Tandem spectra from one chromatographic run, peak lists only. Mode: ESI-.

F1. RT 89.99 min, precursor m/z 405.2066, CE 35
# ++++ (over 70%)
362.2980,388.3118
# +++ (30 to 70%)
299.2458,304.2243,334.2333,349.2764,350.2921,361.2799,378.4119,387.3325
# ++ (10 to 30%)
144.9519,289.2286,290.2106,291.2146,300.1964,305.3492,311.1655,312.2538,332.4081,333.3656,348.1444,377.2220

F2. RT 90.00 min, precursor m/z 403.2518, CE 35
# ++++ (over 70%)
385.2894
# +++ (30 to 70%)
387.4694
# ++ (10 to 30%)
339.3382,356.6665,357.3579
# + (up to 10%)
152.9198,241.1762,245.2171,257.2856,266.8194,269.1762,315.3679,345.2258,358.8200,359.4309,371.0880,386.0121

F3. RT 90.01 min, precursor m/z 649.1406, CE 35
# ++++ (over 70%)
605.1750
# ++ (10 to 30%)
595.8673
# + (up to 10%)
477.1630,529.7491,586.5003,587.2549,603.3046,605.8235,613.7825,630.2674,631.3286

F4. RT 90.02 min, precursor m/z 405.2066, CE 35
# ++++ (over 70%)
361.2903,362.4025,387.3270,388.3460
# +++ (30 to 70%)
163.0841,290.1891,300.3120,311.1940,333.2562,349.4168,350.3922,377.3205,378.4630
# ++ (10 to 30%)
289.0829,291.2189,299.2854,304.1077,305.1819,306.3544,308.2776,334.2513,376.1674

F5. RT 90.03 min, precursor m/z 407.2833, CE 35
# ++++ (over 70%)
389.3538
# + (up to 10%)
343.2934

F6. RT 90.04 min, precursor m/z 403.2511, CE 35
# ++++ (over 70%)
339.3142,385.3224
# +++ (30 to 70%)
357.1286,385.9262,387.3725
# ++ (10 to 30%)
149.0772,152.9520,268.9943,327.3213,359.0722,364.7922,383.1730
# + (up to 10%)
217.1421,241.3013,248.0314,309.1621,323.3134,329.3994,331.9020,356.0039,376.3167,388.4691

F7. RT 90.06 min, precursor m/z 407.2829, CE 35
# ++++ (over 70%)
389.4066
# + (up to 10%)
343.3210

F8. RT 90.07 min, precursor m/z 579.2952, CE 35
# ++++ (over 70%)
433.4210
# ++ (10 to 30%)
533.1576,561.4152
# + (up to 10%)
535.5551

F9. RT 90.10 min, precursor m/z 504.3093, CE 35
# ++++ (over 70%)
307.3804

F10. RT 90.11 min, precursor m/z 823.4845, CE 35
# ++++ (over 70%)
691.5408
# +++ (30 to 70%)
269.1577,281.2569,545.2827,563.3286,727.5665,750.0176,786.5768,787.4231,788.2845,804.8081
# ++ (10 to 30%)
268.1837,335.2108,451.6608,454.9339,477.5466,495.5289,507.1962,536.0905,624.1544,776.7840,802.8982

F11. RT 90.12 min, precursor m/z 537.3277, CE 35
# ++++ (over 70%)
491.2033
# +++ (30 to 70%)
519.2916
# ++ (10 to 30%)
355.2985
# + (up to 10%)
265.1356,283.1392,288.1926,328.2931,331.1631,356.7311,417.4161,465.3063,472.0401,475.3331,493.3044,509.2657,518.3857

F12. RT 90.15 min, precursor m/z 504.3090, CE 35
# ++++ (over 70%)
307.3152

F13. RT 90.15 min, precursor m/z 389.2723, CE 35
# ++++ (over 70%)
371.3065
# ++ (10 to 30%)
372.3190,373.3224
# + (up to 10%)
343.2231

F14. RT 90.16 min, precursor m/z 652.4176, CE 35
# ++++ (over 70%)
217.2370
# +++ (30 to 70%)
452.1920
# ++ (10 to 30%)
484.1473,581.0469,606.2026,634.2308,635.0646
# + (up to 10%)
297.3513,389.6784,416.4429,520.1323,554.5031,563.0253,568.3929,570.7488,580.3478,592.3461,608.1921,611.3436

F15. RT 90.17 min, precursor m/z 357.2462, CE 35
# ++++ (over 70%)
339.3335
# ++ (10 to 30%)
323.3854,341.3105
# + (up to 10%)
215.1401,243.3073,257.2663,271.2636

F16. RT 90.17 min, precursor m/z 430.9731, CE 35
# ++++ (over 70%)
168.9875,281.0629,385.0044
# +++ (30 to 70%)
339.1905,411.1811,413.4589
# ++ (10 to 30%)
267.1691,269.1057,340.1126,365.2361,387.0571,399.8680,412.3753,415.3604,421.9218
# + (up to 10%)
153.0258,282.2135,289.8671,323.0953,358.7696,383.3854,409.1540

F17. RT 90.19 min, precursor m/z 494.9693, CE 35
# ++++ (over 70%)
431.0298

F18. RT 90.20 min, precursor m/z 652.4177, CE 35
# ++++ (over 70%)
217.2129,255.3079
# +++ (30 to 70%)
452.4269
# ++ (10 to 30%)
414.4787,634.5064
# + (up to 10%)
396.3501,522.6210,570.6539,582.2924,590.7230,606.3549,608.2657,609.1678,615.3866,616.5535,633.8156,637.8112

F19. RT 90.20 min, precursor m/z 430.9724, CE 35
# ++++ (over 70%)
168.9386,281.0549
# +++ (30 to 70%)
145.0031,385.3484,412.2719
# ++ (10 to 30%)
201.2343,269.1568,339.3212,358.0054,376.2597,384.1250,399.4225,403.1161,413.1861,413.9387
# + (up to 10%)
231.2366,340.2503,347.0607,360.0039,383.2348,386.2722,395.4624

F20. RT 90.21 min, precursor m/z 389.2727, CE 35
# ++++ (over 70%)
371.3338
# ++ (10 to 30%)
372.3605,373.4254
# + (up to 10%)
343.2519

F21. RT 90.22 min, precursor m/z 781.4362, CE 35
# ++++ (over 70%)
379.8740,495.3956,745.3611,763.8795
# +++ (30 to 70%)
295.2539,413.3117,422.2463,450.1859,451.4192,463.0698,559.4998,568.8448,620.6851,626.7791,653.7002,678.3821,699.3118,717.1902,737.1906,739.8120
# ++ (10 to 30%)
314.9444,595.6289

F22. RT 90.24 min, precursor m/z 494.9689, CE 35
# ++++ (over 70%)
431.1169

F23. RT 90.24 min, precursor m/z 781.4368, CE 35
# ++++ (over 70%)
742.4709,763.7328
# +++ (30 to 70%)
497.1468,719.4789,749.6506,763.0041
# ++ (10 to 30%)
281.3480,457.2954,593.5738,623.0508,647.6237,668.7365,699.3605,703.2842,705.6136,707.4288,713.5486,754.3259
# + (up to 10%)
607.4070,627.6574,696.3651,737.8653

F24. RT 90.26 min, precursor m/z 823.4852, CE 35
# ++++ (over 70%)
806.1814
# +++ (30 to 70%)
494.3431,506.0385,732.0737,732.9218,739.9161,750.7031,762.2017,807.0594
# ++ (10 to 30%)
249.0058,339.2130,430.3092,443.0775,563.0337,569.3759,585.0893,676.4200,692.3627,730.9678,768.3818,788.2159,793.2034

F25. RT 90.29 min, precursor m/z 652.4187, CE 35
# ++++ (over 70%)
217.2240
# +++ (30 to 70%)
218.2282,255.3123,256.3145,452.4041,521.3174,609.2818,634.9559
# ++ (10 to 30%)
306.8274,383.0157,434.2899,453.3023,473.3638,491.1368,552.1813,569.3773,589.0223,589.8079,607.2141,621.4332,635.6750,636.7396

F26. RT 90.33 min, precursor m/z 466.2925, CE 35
# ++++ (over 70%)
449.3880

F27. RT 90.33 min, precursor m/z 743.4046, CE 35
# ++++ (over 70%)
507.3716
# ++ (10 to 30%)
279.2521,697.2869,707.6716
# + (up to 10%)
415.1617,457.4633,485.2468,595.5630,698.8782,712.6739,725.1782

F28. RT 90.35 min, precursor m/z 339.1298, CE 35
# ++++ (over 70%)
207.0908
# ++ (10 to 30%)
183.0763,279.2581,323.2881
# + (up to 10%)
160.9954,285.0866,293.1270,295.1498,320.6883

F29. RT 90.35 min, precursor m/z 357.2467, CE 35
# ++++ (over 70%)
339.3383
# ++ (10 to 30%)
341.3160
# + (up to 10%)
173.2130,273.2291,285.2822,297.1750,299.3562,313.2274,321.1303,338.7324

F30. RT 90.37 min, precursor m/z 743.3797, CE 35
# ++++ (over 70%)
507.3024
# +++ (30 to 70%)
707.4035
# ++ (10 to 30%)
665.3208,725.2328
# + (up to 10%)
267.2242,477.4106,699.7418

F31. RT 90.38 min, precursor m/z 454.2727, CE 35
# ++++ (over 70%)
408.3767
# + (up to 10%)
407.6920,435.7201

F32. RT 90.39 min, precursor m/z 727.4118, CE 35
# ++++ (over 70%)
681.2893
# +++ (30 to 70%)
709.2735
# ++ (10 to 30%)
433.4368,453.4754,546.3089,581.0895,585.0712,695.7330
# + (up to 10%)
293.6776,421.9529,431.4323,447.1431,449.4315,457.4727,623.2789,625.2432,642.9352,650.3207,672.9501,691.3945,707.2844,710.2073

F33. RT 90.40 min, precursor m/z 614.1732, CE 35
# ++++ (over 70%)
546.3644,596.6008
# +++ (30 to 70%)
336.1357,338.1069,345.3956,378.1885,485.4829,494.3411,530.4099,569.6008,570.4749,595.6060
# ++ (10 to 30%)
294.2897,305.2549,311.3093,413.2245,428.2751,499.2802,511.3940,528.7003,568.3184,577.3382

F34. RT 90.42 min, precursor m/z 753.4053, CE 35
# ++++ (over 70%)
707.4408
# ++ (10 to 30%)
457.2854
# + (up to 10%)
221.0847,249.2101,253.0552,475.2593,689.4077

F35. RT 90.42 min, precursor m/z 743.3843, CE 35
# ++++ (over 70%)
507.3767
# ++ (10 to 30%)
707.5585
# + (up to 10%)
268.1707,293.2901,613.6213,665.2521,697.3949,699.5341,724.8654,725.5439

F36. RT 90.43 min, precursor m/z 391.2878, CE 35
# ++++ (over 70%)
345.2640
# +++ (30 to 70%)
276.2266
# ++ (10 to 30%)
327.3026,373.3986

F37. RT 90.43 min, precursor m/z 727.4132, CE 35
# ++++ (over 70%)
681.4795
# ++ (10 to 30%)
397.3203,663.1185,709.1326
# + (up to 10%)
228.8867,371.7896,431.4902,461.4564,499.4415,545.2956,581.0611,587.7827,673.2719,688.8500,710.6000,712.0272

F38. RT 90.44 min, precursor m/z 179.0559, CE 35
# ++++ (over 70%)
161.0174
# +++ (30 to 70%)
164.0229
# ++ (10 to 30%)
117.0653,143.0134
# + (up to 10%)
98.8957,135.0923,162.1558

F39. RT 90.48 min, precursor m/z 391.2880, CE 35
# ++++ (over 70%)
345.2938
# +++ (30 to 70%)
276.1957
# ++ (10 to 30%)
327.2396,373.3450
# + (up to 10%)
337.1705,372.6842,375.3044

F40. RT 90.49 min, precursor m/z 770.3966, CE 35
# ++++ (over 70%)
724.1738
# +++ (30 to 70%)
277.3374,692.4973
# ++ (10 to 30%)
333.3286,432.0119,513.4706,551.7416,695.5209,752.4576,753.0682
# + (up to 10%)
365.3286,370.0398,521.2613,636.5604,751.2736

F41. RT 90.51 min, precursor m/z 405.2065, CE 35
# ++++ (over 70%)
387.2692
# +++ (30 to 70%)
349.2600
# + (up to 10%)
359.2585

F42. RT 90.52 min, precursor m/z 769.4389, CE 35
# ++++ (over 70%)
724.2298
# +++ (30 to 70%)
457.8880,623.3204,631.6725,645.6880,686.1098,703.1351,709.7186,733.5008,750.5831,752.0820
# ++ (10 to 30%)
299.1622,344.1818,399.2274,435.1865,509.9052,594.1630,678.6201,715.8283,739.3770,752.7846,755.4065

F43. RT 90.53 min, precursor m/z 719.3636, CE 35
# ++++ (over 70%)
277.3343,701.0890
# +++ (30 to 70%)
291.3623,441.3182,633.3831,675.3468
# ++ (10 to 30%)
217.0208,250.2641,319.2262,385.2550,387.9500,397.4033,409.3193,425.0947,449.1339,469.5530,576.4007,657.9241,659.4001,673.5760,676.0200,682.6167

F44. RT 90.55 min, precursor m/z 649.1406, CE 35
# ++++ (over 70%)
605.2794
# ++ (10 to 30%)
630.4343
# + (up to 10%)
523.3961,594.1977,602.0888,603.6307,631.1725

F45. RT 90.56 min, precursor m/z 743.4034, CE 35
# ++++ (over 70%)
507.4120
# +++ (30 to 70%)
665.2148
# ++ (10 to 30%)
279.3224,412.3825,699.4361,707.4796
# + (up to 10%)
249.3128,255.2590,277.2937,459.3439,545.0894,687.7391,697.0733,725.4072

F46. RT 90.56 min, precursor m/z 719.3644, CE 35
# ++++ (over 70%)
277.1924,701.2355
# +++ (30 to 70%)
557.4908,565.3209,635.0109,655.4363,659.3181,660.3031,672.9952,675.2499,696.0970
# ++ (10 to 30%)
250.2396,291.1242,326.9100,358.1064,398.3509,416.9955,441.0685,447.3363,483.5506,625.0204,682.0728

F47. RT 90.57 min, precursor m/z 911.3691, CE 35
# ++++ (over 70%)
893.4297
# +++ (30 to 70%)
316.1999,709.4283,857.6069
# ++ (10 to 30%)
292.3257,415.4039,533.4440,730.5112,801.6130,822.0588,827.1735,831.8113,837.6154,850.8264,856.5855,892.7775
# + (up to 10%)
605.4816,823.5222,874.7741

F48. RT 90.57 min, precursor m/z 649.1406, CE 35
# ++++ (over 70%)
606.2314
# ++ (10 to 30%)
235.0762,269.2020,412.8051,480.2186,489.3914,530.8193,555.1112,561.4189,567.7827,573.5526,585.4349,588.4416,603.3578,613.0665,618.4626,631.5405
# + (up to 10%)
300.1910,332.9919,461.2253,527.2300,614.2477

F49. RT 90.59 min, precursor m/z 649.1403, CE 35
# ++++ (over 70%)
605.2849
# ++ (10 to 30%)
631.3667
# + (up to 10%)
601.9700,603.1449

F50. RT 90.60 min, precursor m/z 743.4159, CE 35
# ++++ (over 70%)
507.4205
# +++ (30 to 70%)
665.3705
# ++ (10 to 30%)
279.2388,601.4320,696.9871,709.9758
# + (up to 10%)
411.4622,413.3444,445.1261,456.4202,698.4014,699.3901,707.5106,708.9078,724.1600,725.0331,725.7402

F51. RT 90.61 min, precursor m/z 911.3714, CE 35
# ++++ (over 70%)
852.2404
# +++ (30 to 70%)
610.1799,631.4160,864.6758,872.8036,889.4267
# ++ (10 to 30%)
309.2095,463.3357,475.2395,589.1432,737.7683,797.6154,809.3873,821.4120,822.5445,840.6412,866.6234,893.8670
# + (up to 10%)
335.3074,534.4844

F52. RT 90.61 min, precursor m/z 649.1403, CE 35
# ++++ (over 70%)
606.3120
# +++ (30 to 70%)
631.1969
# ++ (10 to 30%)
604.0214,605.4567
# + (up to 10%)
217.1804,376.8715,495.4529,503.4374,544.7907,564.4631,569.9050,581.3770,631.9053,635.2760

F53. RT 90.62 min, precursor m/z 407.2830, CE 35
# ++++ (over 70%)
389.3673
# + (up to 10%)
343.2676

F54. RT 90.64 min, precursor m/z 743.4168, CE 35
# ++++ (over 70%)
507.4533
# ++ (10 to 30%)
279.3297,665.2068,699.3133,707.4929,725.4091
# + (up to 10%)
247.1999,369.3518,413.1490,419.4049,447.3496,457.3613,504.9568,591.4370,616.2455,658.9442

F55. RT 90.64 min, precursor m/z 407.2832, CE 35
# ++++ (over 70%)
389.4327
# + (up to 10%)
343.2900

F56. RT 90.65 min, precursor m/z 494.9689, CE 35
# ++++ (over 70%)
432.1227
# +++ (30 to 70%)
431.0591
# + (up to 10%)
477.4545

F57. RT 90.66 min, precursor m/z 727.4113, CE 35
# ++++ (over 70%)
682.3451
# ++ (10 to 30%)
397.2410,681.3386,710.3068
# + (up to 10%)
310.2116,416.4455,433.1915,447.4034,455.4583,548.4481,666.3763,698.0963,704.3240,709.4522

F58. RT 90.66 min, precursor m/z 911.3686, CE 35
# ++++ (over 70%)
894.4022
# +++ (30 to 70%)
617.4339,806.7515,880.4068,893.0485
# ++ (10 to 30%)
393.2362,443.2381,735.3344,736.3205,743.4659,760.6508,815.9120,873.6959,875.9672
# + (up to 10%)
573.2354,590.8106,649.7816,659.0981,686.3224,823.4608,868.7983

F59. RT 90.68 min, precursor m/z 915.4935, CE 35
# ++++ (over 70%)
657.2986,892.2187
# +++ (30 to 70%)
549.4797,584.4645,632.7267,873.0327,879.5097,897.2437,898.0862
# ++ (10 to 30%)
417.8858,613.6549,701.6855,725.4571,747.2466,751.5464,769.0358,815.6160,868.9231,871.7177,880.7151,908.2407
# + (up to 10%)
585.2689

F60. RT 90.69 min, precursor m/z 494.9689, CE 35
# ++++ (over 70%)
432.0575
# +++ (30 to 70%)
431.0503

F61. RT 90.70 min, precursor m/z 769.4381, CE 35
# ++++ (over 70%)
277.1338,733.6837,751.5258
# +++ (30 to 70%)
595.5336,696.5300,723.5971
# ++ (10 to 30%)
279.2121,333.2322,459.5197,561.5814,621.4545

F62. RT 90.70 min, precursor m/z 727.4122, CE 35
# ++++ (over 70%)
681.8246,682.6188
# ++ (10 to 30%)
397.4654,415.1677,684.0733,687.8138,690.7228,696.4857,711.9682
# + (up to 10%)
235.0468,434.6604,462.3901,502.1918,517.5781,527.9208,592.1750,623.4004,647.5863,668.2869,695.4858,717.7412

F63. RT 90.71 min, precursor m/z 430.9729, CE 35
# ++++ (over 70%)
169.0215,281.0824
# ++ (10 to 30%)
170.0876,282.0729,430.9726
# + (up to 10%)
218.9823,231.1360,269.0381,413.1553,413.9257

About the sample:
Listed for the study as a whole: Petroselinum crispum, blank sample
Acquired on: LTQ-FT (Thermo Fisher Scientific)
Sample: tissue: shoot; cultivar: Paramount; organism: Petroselinum crispum; treatment: cultivation shelf grown
Title: LC-MS analysis of parsley
Accession: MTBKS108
